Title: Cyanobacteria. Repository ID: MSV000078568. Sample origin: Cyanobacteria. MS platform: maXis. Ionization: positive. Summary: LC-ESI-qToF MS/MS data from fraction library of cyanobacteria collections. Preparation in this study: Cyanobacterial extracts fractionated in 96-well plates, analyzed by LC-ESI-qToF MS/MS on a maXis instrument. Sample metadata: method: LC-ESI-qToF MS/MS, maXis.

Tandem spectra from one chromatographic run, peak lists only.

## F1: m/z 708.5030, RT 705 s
<peaks>
495.265 = 100;
663.452 = 94;
708.507 = 91;
496.270 = 59;
551.328 = 52;
439.200 = 30;
664.455 = 30;
552.328 = 30;
607.393 = 24;
665.446 = 24;
226.954 = 11;
440.204 = 10;
608.403 = 9;
497.260 = 9;
666.457 = 9;
205.114 = 9;
232.903 = 9;
705.464 = 9;
706.480 = 8;
224.113 = 8;
553.414 = 8;
653.749 = 8
</peaks>

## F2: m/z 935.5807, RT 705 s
<peaks>
661.264 = 100;
226.953 = 32;
643.246 = 32;
567.233 = 29;
618.277 = 28;
294.940 = 24;
612.225 = 24;
932.582 = 22;
933.585 = 22;
617.273 = 21;
585.248 = 21;
654.294 = 20;
770.853 = 20;
611.221 = 18;
277.181 = 17;
634.883 = 17;
601.231 = 17;
935.587 = 17;
657.292 = 16;
277.143 = 15;
655.287 = 15;
568.236 = 14
</peaks>

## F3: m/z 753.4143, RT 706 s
<peaks>
685.437 = 100;
226.954 = 42;
686.433 = 30;
751.607 = 18;
687.441 = 16;
753.417 = 13;
362.929 = 11;
749.552 = 10;
712.385 = 8;
672.315 = 8;
275.931 = 8;
357.406 = 8;
505.294 = 8;
684.335 = 8;
430.906 = 7;
751.509 = 7;
678.625 = 7;
311.927 = 7;
443.368 = 7;
228.965 = 7;
711.383 = 7;
527.850 = 7
</peaks>

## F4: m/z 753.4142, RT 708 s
<peaks>
685.433 = 100;
686.437 = 47;
687.442 = 21;
753.412 = 17;
226.952 = 16;
419.242 = 8;
751.520 = 7;
688.441 = 6;
447.908 = 6;
362.931 = 5;
751.602 = 5;
393.769 = 5;
430.910 = 5;
749.514 = 5;
321.214 = 4;
563.375 = 4;
342.850 = 4;
527.165 = 4;
676.589 = 4;
277.147 = 4;
422.815 = 4;
685.575 = 4
</peaks>

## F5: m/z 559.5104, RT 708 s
<peaks>
559.515 = 100;
226.952 = 20;
158.962 = 16;
352.897 = 11;
294.933 = 10;
276.943 = 9;
357.146 = 9;
446.870 = 8;
352.797 = 8;
284.965 = 8;
354.882 = 8;
200.946 = 7;
358.140 = 7;
373.167 = 7;
555.847 = 7;
253.883 = 7;
426.145 = 7;
493.124 = 7;
502.882 = 7;
404.909 = 7;
473.836 = 7;
162.938 = 7
</peaks>

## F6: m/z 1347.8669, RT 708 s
<peaks>
685.434 = 100;
686.435 = 39;
430.913 = 18;
687.441 = 17;
226.951 = 14;
158.962 = 14;
362.926 = 12;
1347.884 = 11;
770.858 = 10;
415.217 = 10;
702.846 = 10;
498.905 = 9;
685.529 = 8;
772.451 = 8;
704.552 = 8;
566.892 = 8;
1008.863 = 8;
684.543 = 8;
822.245 = 7;
636.875 = 7;
635.861 = 7;
702.894 = 7
</peaks>

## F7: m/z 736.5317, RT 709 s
<peaks>
226.951 = 100;
430.914 = 31;
362.925 = 28;
158.964 = 26;
498.899 = 14;
736.537 = 14;
227.958 = 13;
364.924 = 13;
669.959 = 10;
698.499 = 10;
294.935 = 9;
329.254 = 9;
50.927 = 9;
250.184 = 9;
519.326 = 9;
685.418 = 9;
225.961 = 8;
483.327 = 8;
719.511 = 8;
495.269 = 8;
252.879 = 8;
379.917 = 8
</peaks>

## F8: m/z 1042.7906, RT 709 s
<peaks>
226.953 = 100;
770.853 = 76;
906.830 = 45;
362.925 = 42;
430.921 = 42;
838.846 = 29;
498.897 = 29;
158.963 = 23;
685.430 = 20;
702.874 = 20;
974.775 = 19;
384.278 = 18;
363.921 = 17;
227.953 = 17;
771.861 = 16;
686.424 = 15;
228.956 = 14;
973.464 = 12;
1042.792 = 12;
524.814 = 10;
666.245 = 10;
116.079 = 10
</peaks>

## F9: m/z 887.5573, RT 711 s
<peaks>
887.567 = 100;
591.254 = 85;
226.951 = 61;
609.272 = 42;
608.264 = 33;
592.261 = 30;
549.244 = 27;
550.242 = 26;
559.233 = 22;
362.922 = 18;
532.250 = 16;
158.963 = 14;
869.553 = 14;
498.891 = 14;
593.271 = 14;
885.550 = 13;
531.241 = 12;
154.816 = 11;
635.900 = 11;
413.730 = 11;
610.268 = 10;
487.255 = 10
</peaks>

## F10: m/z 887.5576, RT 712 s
<peaks>
887.568 = 100;
591.261 = 80;
592.268 = 45;
609.276 = 43;
549.240 = 32;
610.270 = 25;
158.965 = 25;
531.241 = 24;
226.953 = 23;
532.239 = 23;
869.556 = 23;
608.260 = 21;
559.232 = 17;
516.255 = 16;
593.274 = 15;
566.927 = 14;
548.238 = 13;
611.283 = 13;
55.925 = 13;
550.244 = 12;
885.605 = 12;
514.801 = 11
</peaks>

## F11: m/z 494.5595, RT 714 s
<peaks>
494.567 = 100;
226.953 = 11;
158.966 = 9;
294.937 = 5;
242.289 = 4;
492.692 = 4;
278.293 = 3;
386.095 = 3;
195.074 = 3;
241.989 = 3;
375.767 = 3;
159.882 = 3;
359.139 = 3;
368.958 = 3;
421.012 = 3;
254.236 = 3;
463.724 = 3;
270.314 = 3;
189.880 = 2;
254.280 = 2;
425.159 = 2;
491.420 = 2
</peaks>

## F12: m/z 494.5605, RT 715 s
<peaks>
494.564 = 100;
226.951 = 16;
362.928 = 9;
158.961 = 7;
242.284 = 6;
339.343 = 4;
294.952 = 4;
233.955 = 4;
380.340 = 3;
146.117 = 3;
235.113 = 3;
258.252 = 3;
492.996 = 3;
270.314 = 3;
463.333 = 3;
428.410 = 3;
145.884 = 3;
394.994 = 3;
453.770 = 3;
459.921 = 3;
492.934 = 3;
206.931 = 2
</peaks>

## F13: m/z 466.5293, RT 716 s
<peaks>
466.535 = 100;
226.950 = 8;
158.965 = 3;
463.780 = 3;
265.963 = 2;
464.838 = 2;
430.907 = 2;
409.728 = 2;
462.464 = 2;
252.873 = 1;
399.202 = 1;
429.070 = 1;
363.963 = 1;
463.320 = 1;
464.527 = 1;
421.363 = 1;
270.306 = 1;
362.925 = 1;
424.248 = 1;
463.273 = 1;
451.471 = 1;
463.565 = 1
</peaks>

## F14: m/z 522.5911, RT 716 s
<peaks>
522.597 = 100;
520.569 = 9;
520.619 = 6;
227.954 = 4;
247.118 = 4;
434.101 = 4;
327.004 = 3;
506.507 = 3;
519.520 = 3;
282.311 = 3;
270.323 = 3;
388.845 = 3;
226.953 = 3;
370.783 = 3;
389.861 = 3;
184.891 = 3;
489.802 = 3;
498.917 = 3;
519.334 = 3;
519.892 = 3;
218.058 = 3;
200.954 = 3
</peaks>

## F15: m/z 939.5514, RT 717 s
<peaks>
226.950 = 100;
939.555 = 93;
661.259 = 67;
362.922 = 41;
573.245 = 39;
567.237 = 37;
634.870 = 30;
430.912 = 28;
663.271 = 28;
629.236 = 26;
630.239 = 24;
936.602 = 23;
646.239 = 23;
551.271 = 22;
611.227 = 20;
770.831 = 19;
618.265 = 18;
553.219 = 18;
574.255 = 17;
643.257 = 17;
277.173 = 16;
158.965 = 16
</peaks>

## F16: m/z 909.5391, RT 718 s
<peaks>
226.952 = 100;
537.219 = 27;
631.248 = 26;
555.240 = 25;
770.848 = 24;
362.929 = 24;
430.914 = 20;
566.894 = 18;
498.894 = 18;
702.867 = 18;
632.258 = 16;
634.879 = 15;
538.228 = 15;
613.242 = 13;
587.256 = 13;
582.222 = 12;
158.964 = 11;
614.241 = 11;
581.212 = 10;
589.243 = 10;
363.916 = 10;
837.505 = 9
</peaks>

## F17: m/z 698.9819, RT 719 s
<peaks>
226.951 = 100;
566.890 = 64;
430.913 = 35;
362.927 = 24;
498.899 = 22;
158.962 = 15;
698.984 = 13;
634.876 = 10;
696.659 = 9;
535.301 = 9;
294.940 = 8;
630.542 = 8;
90.979 = 7;
225.969 = 7;
312.289 = 7;
384.863 = 7;
670.432 = 7;
629.443 = 7;
203.910 = 7;
357.146 = 7;
431.907 = 7;
615.382 = 7
</peaks>

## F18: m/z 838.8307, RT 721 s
<peaks>
226.951 = 100;
566.886 = 46;
702.861 = 32;
430.911 = 29;
770.854 = 15;
158.964 = 14;
362.928 = 13;
634.878 = 12;
498.902 = 12;
241.203 = 7;
837.068 = 7;
173.080 = 7;
583.255 = 6;
771.488 = 6;
227.954 = 6;
634.817 = 6;
475.006 = 6;
329.037 = 6;
269.133 = 5;
363.926 = 5;
835.986 = 5;
69.043 = 5
</peaks>

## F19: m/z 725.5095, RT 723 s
<peaks>
685.433 = 100;
686.436 = 46;
687.449 = 9;
389.858 = 7;
461.143 = 6;
434.898 = 6;
226.948 = 6;
694.425 = 6;
439.175 = 5;
723.793 = 5;
315.155 = 5;
418.244 = 5;
666.486 = 5;
200.953 = 4;
589.490 = 4;
704.430 = 4;
449.908 = 4;
668.106 = 4;
689.342 = 4;
702.730 = 4;
719.858 = 4;
301.883 = 4
</peaks>

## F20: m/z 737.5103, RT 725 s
<peaks>
430.914 = 100;
737.516 = 94;
226.952 = 80;
362.928 = 47;
566.888 = 34;
158.964 = 32;
735.490 = 24;
509.314 = 23;
431.913 = 21;
702.872 = 20;
634.877 = 19;
363.919 = 16;
227.953 = 14;
733.540 = 11;
498.904 = 10;
300.349 = 10;
484.198 = 10;
193.805 = 10;
671.902 = 10;
562.940 = 9;
733.598 = 9;
734.660 = 9
</peaks>

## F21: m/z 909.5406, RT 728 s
<peaks>
226.950 = 100;
631.246 = 32;
634.880 = 30;
362.923 = 28;
909.542 = 26;
498.896 = 24;
702.862 = 23;
537.224 = 20;
430.912 = 20;
581.217 = 20;
907.460 = 19;
839.473 = 18;
158.964 = 16;
632.253 = 15;
227.954 = 14;
566.888 = 13;
294.940 = 12;
538.210 = 12;
907.894 = 12;
588.263 = 10;
556.229 = 10;
601.231 = 10
</peaks>

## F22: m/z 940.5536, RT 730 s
<peaks>
226.954 = 100;
362.927 = 86;
937.590 = 81;
662.264 = 74;
661.255 = 73;
430.914 = 71;
936.597 = 66;
770.836 = 59;
634.873 = 53;
566.898 = 42;
469.919 = 41;
658.301 = 41;
498.911 = 38;
256.972 = 36;
938.574 = 34;
226.991 = 33;
629.234 = 33;
183.059 = 32;
242.925 = 32;
630.240 = 31;
635.870 = 31;
702.893 = 31
</peaks>

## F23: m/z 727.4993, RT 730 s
<peaks>
685.435 = 100;
686.434 = 53;
687.438 = 14;
727.509 = 10;
725.040 = 7;
226.955 = 6;
158.964 = 6;
688.438 = 5;
460.925 = 5;
497.283 = 4;
134.179 = 4;
685.788 = 4;
456.824 = 4;
118.129 = 4;
649.634 = 4;
589.500 = 4;
422.274 = 3;
724.589 = 3;
430.905 = 3;
657.121 = 3;
147.999 = 3;
317.927 = 3
</peaks>

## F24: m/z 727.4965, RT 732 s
<peaks>
685.436 = 100;
686.443 = 57;
687.443 = 16;
226.948 = 7;
688.434 = 7;
686.563 = 5;
484.957 = 5;
589.380 = 5;
686.515 = 5;
158.963 = 4;
354.984 = 4;
680.255 = 4;
278.173 = 4;
374.992 = 4;
355.104 = 4;
385.239 = 4;
655.492 = 4;
686.868 = 4;
694.441 = 4;
723.013 = 4;
725.503 = 4;
592.855 = 4
</peaks>

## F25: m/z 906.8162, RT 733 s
<peaks>
226.951 = 100;
839.488 = 36;
770.851 = 31;
362.926 = 28;
555.231 = 23;
566.892 = 22;
158.964 = 19;
498.898 = 19;
632.251 = 17;
634.880 = 16;
537.218 = 15;
702.865 = 14;
631.252 = 14;
430.918 = 14;
581.219 = 12;
613.239 = 12;
227.954 = 11;
840.492 = 11;
583.258 = 10;
614.256 = 10;
841.498 = 9;
838.479 = 9
</peaks>

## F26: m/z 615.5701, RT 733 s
<peaks>
615.578 = 100;
226.953 = 18;
326.303 = 16;
612.430 = 15;
158.963 = 13;
548.463 = 11;
230.942 = 10;
469.324 = 10;
144.005 = 10;
214.083 = 10;
493.566 = 9;
544.536 = 9;
611.941 = 8;
612.921 = 8;
478.988 = 8;
494.571 = 8;
602.555 = 8;
583.904 = 8;
145.096 = 7;
252.879 = 7;
385.324 = 7;
309.321 = 7
</peaks>

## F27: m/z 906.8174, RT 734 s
<peaks>
226.952 = 100;
631.251 = 41;
702.861 = 40;
634.880 = 31;
839.490 = 29;
555.240 = 27;
770.855 = 27;
581.221 = 25;
537.221 = 25;
430.907 = 23;
566.883 = 23;
158.963 = 19;
840.491 = 18;
632.258 = 15;
903.561 = 15;
583.251 = 15;
837.485 = 15;
362.924 = 14;
538.233 = 14;
838.835 = 14;
294.942 = 14;
228.951 = 13
</peaks>

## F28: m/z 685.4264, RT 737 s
<peaks>
685.434 = 100;
158.967 = 10;
515.893 = 10;
498.881 = 9;
593.633 = 7;
100.011 = 7;
683.433 = 6;
430.907 = 6;
526.465 = 6;
343.849 = 6;
398.804 = 6;
634.100 = 6;
243.021 = 5;
566.222 = 5;
173.161 = 5;
357.142 = 5;
620.904 = 5;
362.939 = 5;
320.854 = 5;
558.261 = 5;
149.952 = 5;
371.239 = 5
</peaks>

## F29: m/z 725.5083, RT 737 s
<peaks>
685.435 = 100;
725.516 = 84;
686.434 = 61;
497.312 = 23;
469.281 = 13;
688.459 = 10;
313.282 = 10;
687.439 = 10;
430.909 = 10;
130.828 = 9;
97.028 = 9;
243.089 = 8;
221.223 = 8;
257.242 = 8;
708.598 = 7;
400.822 = 7;
200.953 = 7;
320.868 = 7;
211.207 = 7;
485.302 = 7;
602.481 = 7;
405.237 = 7
</peaks>

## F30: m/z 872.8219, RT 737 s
<peaks>
226.951 = 100;
430.912 = 37;
362.929 = 32;
158.963 = 22;
294.938 = 15;
498.897 = 14;
702.876 = 13;
596.287 = 12;
784.477 = 11;
869.605 = 11;
227.956 = 10;
554.838 = 9;
837.857 = 9;
226.913 = 9;
337.169 = 9;
805.327 = 9;
646.225 = 9;
736.478 = 9;
431.928 = 9;
465.855 = 9;
566.885 = 9;
786.814 = 9
</peaks>

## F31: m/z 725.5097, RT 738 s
<peaks>
725.516 = 100;
685.435 = 27;
686.440 = 16;
226.952 = 8;
497.307 = 7;
498.299 = 5;
470.283 = 4;
687.437 = 4;
469.278 = 4;
723.452 = 3;
430.911 = 3;
311.294 = 3;
195.207 = 3;
686.220 = 2;
333.957 = 2;
184.886 = 2;
557.250 = 2;
593.798 = 2;
158.962 = 2;
688.477 = 2;
285.240 = 2;
472.269 = 2
</peaks>

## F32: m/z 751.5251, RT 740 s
<peaks>
751.532 = 100;
495.293 = 15;
226.954 = 14;
430.915 = 11;
497.301 = 9;
362.924 = 7;
353.148 = 5;
498.307 = 5;
749.611 = 5;
496.290 = 4;
685.428 = 4;
709.405 = 4;
497.925 = 4;
525.170 = 4;
692.785 = 4;
311.252 = 4;
749.516 = 4;
561.374 = 4;
309.237 = 4;
379.925 = 4;
132.988 = 3;
173.151 = 3
</peaks>

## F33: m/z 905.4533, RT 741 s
<peaks>
226.951 = 100;
362.926 = 32;
840.490 = 23;
634.876 = 22;
702.872 = 22;
770.858 = 20;
839.489 = 18;
294.941 = 17;
837.466 = 16;
841.476 = 15;
566.884 = 14;
555.227 = 13;
430.918 = 12;
631.266 = 11;
581.201 = 11;
587.261 = 11;
581.214 = 11;
584.260 = 9;
613.230 = 9;
331.239 = 9;
537.224 = 9;
771.858 = 8
</peaks>

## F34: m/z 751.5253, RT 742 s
<peaks>
751.532 = 100;
495.290 = 28;
497.311 = 20;
498.315 = 12;
496.298 = 10;
226.952 = 7;
313.277 = 6;
362.927 = 5;
243.091 = 5;
311.254 = 5;
589.498 = 4;
106.956 = 4;
658.169 = 4;
126.866 = 4;
342.264 = 4;
97.028 = 4;
244.096 = 4;
523.333 = 4;
627.009 = 4;
747.701 = 4;
251.138 = 4;
685.424 = 4
</peaks>

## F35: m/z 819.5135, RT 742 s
<peaks>
751.536 = 100;
752.543 = 58;
226.951 = 35;
495.293 = 23;
819.518 = 15;
498.935 = 14;
591.494 = 14;
753.535 = 13;
817.511 = 13;
367.240 = 12;
243.086 = 12;
456.849 = 12;
281.058 = 11;
157.106 = 10;
816.543 = 10;
551.520 = 10;
158.964 = 10;
241.148 = 9;
496.835 = 9;
660.054 = 9;
308.191 = 9;
362.925 = 9
</peaks>

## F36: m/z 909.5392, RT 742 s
<peaks>
226.952 = 100;
430.917 = 33;
839.493 = 31;
909.548 = 30;
634.883 = 30;
362.925 = 29;
631.258 = 23;
702.858 = 23;
838.483 = 22;
840.494 = 22;
907.474 = 21;
770.852 = 21;
841.508 = 19;
537.227 = 19;
587.262 = 16;
363.927 = 16;
158.966 = 12;
566.886 = 12;
581.213 = 12;
555.239 = 11;
633.261 = 11;
301.216 = 10
</peaks>

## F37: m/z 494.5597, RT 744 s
<peaks>
494.564 = 100;
226.952 = 27;
158.967 = 7;
492.541 = 4;
427.028 = 3;
243.956 = 3;
229.827 = 3;
357.139 = 3;
362.923 = 3;
242.276 = 3;
274.811 = 3;
425.151 = 2;
431.250 = 2;
291.065 = 2;
492.429 = 2;
244.973 = 2;
366.108 = 2;
270.316 = 2;
490.420 = 2
</peaks>

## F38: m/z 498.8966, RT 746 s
<peaks>
226.953 = 100;
158.965 = 25;
362.923 = 17;
495.566 = 10;
452.492 = 8;
496.569 = 7;
227.950 = 7;
294.934 = 6;
63.889 = 5;
159.972 = 5;
181.927 = 5;
227.003 = 4;
190.885 = 4;
467.288 = 4;
173.859 = 4;
496.831 = 4;
388.845 = 4;
229.291 = 4;
430.440 = 3;
313.067 = 3;
414.763 = 3;
119.126 = 3
</peaks>

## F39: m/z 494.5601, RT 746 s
<peaks>
494.563 = 100;
226.949 = 22;
158.963 = 11;
270.316 = 9;
430.908 = 8;
362.925 = 8;
492.285 = 6;
492.547 = 4;
294.940 = 3;
292.925 = 3;
336.669 = 3;
178.917 = 3;
455.328 = 3;
244.285 = 3;
373.871 = 3;
244.967 = 2;
431.911 = 2;
197.125 = 2;
385.184 = 2;
412.028 = 2;
447.421 = 2;
460.284 = 2
</peaks>

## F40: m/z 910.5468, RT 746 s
<peaks>
226.951 = 100;
551.274 = 46;
537.229 = 37;
907.480 = 34;
634.875 = 30;
566.885 = 27;
770.846 = 24;
702.860 = 23;
430.913 = 21;
362.924 = 20;
839.494 = 20;
158.960 = 18;
908.472 = 18;
910.547 = 18;
294.940 = 15;
567.895 = 15;
283.275 = 15;
555.236 = 15;
498.906 = 14;
539.246 = 14;
581.215 = 14;
607.252 = 14
</peaks>

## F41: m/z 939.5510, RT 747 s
<peaks>
939.559 = 100;
629.235 = 90;
573.242 = 68;
661.262 = 49;
574.254 = 39;
630.243 = 32;
557.250 = 28;
601.239 = 20;
936.586 = 19;
226.951 = 16;
662.266 = 16;
430.910 = 15;
362.926 = 14;
633.273 = 12;
575.251 = 12;
663.260 = 12;
498.903 = 11;
585.245 = 11;
935.587 = 10;
658.298 = 10;
937.589 = 10;
639.277 = 10
</peaks>

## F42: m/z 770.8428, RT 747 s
<peaks>
226.952 = 100;
430.914 = 45;
158.967 = 31;
566.888 = 30;
498.903 = 26;
362.926 = 23;
634.874 = 15;
227.959 = 15;
499.914 = 10;
504.414 = 9;
702.862 = 9;
216.923 = 8;
567.890 = 8;
472.304 = 8;
465.847 = 8;
532.419 = 7;
172.879 = 7;
128.943 = 7;
602.306 = 7;
398.229 = 7;
465.104 = 7;
587.255 = 7
</peaks>

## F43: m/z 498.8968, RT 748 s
<peaks>
226.952 = 100;
158.963 = 28;
495.575 = 14;
362.927 = 12;
227.961 = 8;
294.945 = 8;
452.484 = 7;
430.918 = 7;
496.565 = 5;
496.839 = 4;
317.938 = 4;
433.016 = 4;
371.186 = 4;
228.955 = 4;
184.884 = 4;
430.442 = 3;
491.257 = 3;
218.156 = 3;
362.871 = 3;
496.360 = 3;
311.667 = 3;
453.491 = 3
</peaks>

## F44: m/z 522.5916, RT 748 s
<peaks>
522.597 = 100;
520.581 = 7;
143.016 = 4;
473.884 = 4;
492.546 = 3;
270.331 = 3;
254.280 = 3;
485.794 = 3;
415.209 = 3;
252.876 = 3;
271.312 = 3;
457.313 = 3;
220.070 = 3;
320.859 = 3;
221.925 = 3;
270.971 = 3;
482.291 = 3;
488.829 = 3;
317.897 = 2;
505.263 = 2;
518.229 = 2;
371.244 = 2
</peaks>

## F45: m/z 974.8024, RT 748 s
<peaks>
226.952 = 100;
430.914 = 34;
362.922 = 26;
702.860 = 26;
466.536 = 18;
840.484 = 17;
770.853 = 15;
839.494 = 14;
158.964 = 14;
294.937 = 12;
906.825 = 11;
838.837 = 11;
227.950 = 9;
498.905 = 9;
841.505 = 8;
771.852 = 7;
908.473 = 7;
447.922 = 7;
634.874 = 7;
703.847 = 7;
232.967 = 6;
295.934 = 6
</peaks>

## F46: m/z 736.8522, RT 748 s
<peaks>
226.951 = 100;
430.912 = 47;
362.925 = 26;
158.964 = 19;
180.123 = 14;
294.945 = 13;
634.870 = 11;
243.949 = 10;
669.450 = 10;
352.842 = 10;
431.919 = 10;
448.116 = 10;
202.954 = 10;
402.194 = 10;
463.938 = 9;
358.818 = 9;
420.873 = 9;
582.966 = 9;
565.186 = 9;
723.553 = 9;
498.897 = 9;
672.692 = 9
</peaks>

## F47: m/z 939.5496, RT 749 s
<peaks>
939.560 = 100;
629.235 = 97;
573.247 = 89;
661.261 = 62;
574.253 = 46;
226.951 = 45;
630.242 = 33;
662.271 = 33;
557.250 = 24;
601.242 = 24;
362.927 = 21;
430.914 = 21;
575.253 = 20;
585.251 = 20;
936.592 = 16;
567.241 = 14;
618.299 = 13;
551.265 = 11;
633.267 = 11;
525.228 = 11;
497.226 = 10;
158.973 = 10
</peaks>

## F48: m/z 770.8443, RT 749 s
<peaks>
226.951 = 100;
498.903 = 54;
430.914 = 53;
634.876 = 39;
362.926 = 38;
566.891 = 31;
158.965 = 25;
767.484 = 14;
431.973 = 13;
195.004 = 13;
294.947 = 11;
702.883 = 11;
702.867 = 10;
766.615 = 10;
158.087 = 8;
454.326 = 8;
524.841 = 8;
235.133 = 8;
703.042 = 8;
242.928 = 8;
332.348 = 8;
493.350 = 8
</peaks>

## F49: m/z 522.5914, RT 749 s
<peaks>
522.597 = 100;
385.180 = 7;
270.316 = 6;
184.885 = 6;
520.579 = 5;
226.949 = 5;
519.498 = 5;
456.832 = 5;
241.274 = 4;
302.215 = 4;
321.867 = 4;
480.515 = 4;
294.928 = 4;
330.855 = 4;
366.893 = 4;
268.298 = 4;
290.291 = 4;
478.243 = 4;
127.146 = 4;
271.132 = 4;
272.329 = 4;
107.969 = 4
</peaks>
